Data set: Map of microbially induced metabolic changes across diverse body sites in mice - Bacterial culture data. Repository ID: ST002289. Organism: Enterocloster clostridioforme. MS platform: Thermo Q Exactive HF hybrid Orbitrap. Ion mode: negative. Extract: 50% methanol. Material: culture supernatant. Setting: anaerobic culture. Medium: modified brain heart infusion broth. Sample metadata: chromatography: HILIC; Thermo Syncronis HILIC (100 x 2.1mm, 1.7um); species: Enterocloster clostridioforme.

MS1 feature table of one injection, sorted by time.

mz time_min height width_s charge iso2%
302.161 6.89 9.7e3 4 - -
432.863 6.90 4.6e4 8 - -
113.008 6.90 4.3e4 6 - -
450.834 6.90 2.2e4 8 - -
434.860 6.91 3.5e4 7 - -
316.873 6.91 3.4e4 11 - -
256.901 6.91 3.0e4 10 - -
500.850 6.91 2.7e4 6 - -
229.155 6.91 2.1e4 11 - -
516.824 6.91 1.9e4 6 - -
456.049 6.91 1.5e4 14 - -
474.840 6.91 1.4e4 8 - -
518.821 6.91 1.4e4 5 - -
514.268 6.91 1.3e4 4 - -
568.837 6.91 1.2e4 6 - -
586.809 6.91 1.2e4 3 - -
587.242 6.91 1.1e4 8 - -
300.971 6.91 9.9e3 10 - -
386.857 6.91 9.8e3 5 - -
526.853 6.92 3.8e4 7 - -
444.889 6.92 3.7e4 7 - -
180.066 6.92 2.7e4 5 - -
384.860 6.92 2.1e4 11 - -
338.865 6.92 2.0e4 9 - -
502.847 6.92 1.8e4 6 - -
584.811 6.92 1.8e4 4 - -
392.006 6.92 1.5e4 8 - -
654.226 6.92 1.1e4 7 - -
476.837 6.92 9.7e3 3 - -
390.879 6.93 8.2e4 9 - -
458.866 6.93 5.3e4 8 - -
227.139 6.93 4.8e4 22 1 -
578.866 6.93 2.7e4 8 - -
392.876 6.93 2.7e4 9 - -
159.869 6.93 2.6e4 5 - -
512.876 6.93 1.6e4 7 - -
459.994 6.93 1.5e4 8 - -
528.850 6.93 1.5e4 6 - -
406.852 6.93 1.5e4 8 - -
542.827 6.93 1.3e4 7 - -
368.032 6.93 1.3e4 12 - -
527.981 6.93 1.3e4 5 - -
350.022 6.93 1.2e4 7 - -
595.968 6.93 1.1e4 4 - -
354.163 6.93 9.7e3 10 - -
130.114 6.93 9.4e3 11 - -
334.048 6.94 8.6e4 5 1 -
402.035 6.94 5.9e4 5 - -
510.879 6.94 5.5e4 7 - -
344.003 6.94 4.0e4 7 1 -
361.105 6.94 3.9e4 6 1 -
328.113 6.94 2.9e4 5 - -
460.863 6.94 2.6e4 7 - -
112.995 6.94 2.2e4 3 - -
527.213 6.94 2.2e4 10 - -
112.976 6.94 2.2e4 8 - -
334.918 6.94 2.2e4 18 - -
594.840 6.94 1.9e4 7 - -
605.997 6.94 1.7e4 6 - -
216.134 6.94 1.6e4 8 - -
265.936 6.94 1.5e4 12 - -
214.048 6.94 1.4e4 13 - -
732.242 6.94 1.4e4 6 - -
112.992 6.94 1.4e4 26 - -
351.150 6.94 1.2e4 8 - -
419.137 6.94 1.2e4 5 - -
646.853 6.94 1.0e4 7 - -
332.163 6.94 1.0e4 6 - -
429.092 6.94 9.6e3 5 - -
470.022 6.95 3.5e4 6 - -
664.255 6.95 3.4e4 6 1 -
538.009 6.95 2.6e4 6 - -
485.996 6.95 1.9e4 5 - -
418.009 6.95 1.8e4 5 - -
553.983 6.95 1.3e4 5 - -
547.965 6.95 1.2e4 8 - -
673.984 6.95 1.1e4 6 - -
274.021 6.95 1.1e4 9 - -
621.970 6.95 1.0e4 7 - -
151.996 6.96 1.7e4 27 - -
254.161 6.96 1.6e4 5 - -
484.868 6.97 4.1e4 10 - -
411.990 6.97 3.1e4 7 - -
479.978 6.97 2.3e4 7 - -
556.046 6.97 1.3e4 17 - -
662.827 6.97 1.0e4 10 - -
295.126 6.97 9.8e3 13 - -
536.882 6.99 8.3e4 11 1 9
466.077 6.99 6.7e4 29 - -
588.895 6.99 5.7e4 11 1 -
130.957 6.99 5.4e4 36 - -
348.894 6.99 5.3e4 17 - -
604.869 6.99 4.4e4 10 1 -
259.981 6.99 3.9e4 5 - -
327.968 6.99 3.6e4 5 - -
334.176 6.99 3.2e4 7 - -
280.907 6.99 2.9e4 20 - -
488.059 6.99 2.6e4 23 - -
552.856 6.99 2.5e4 13 - -
534.065 6.99 2.2e4 23 - -
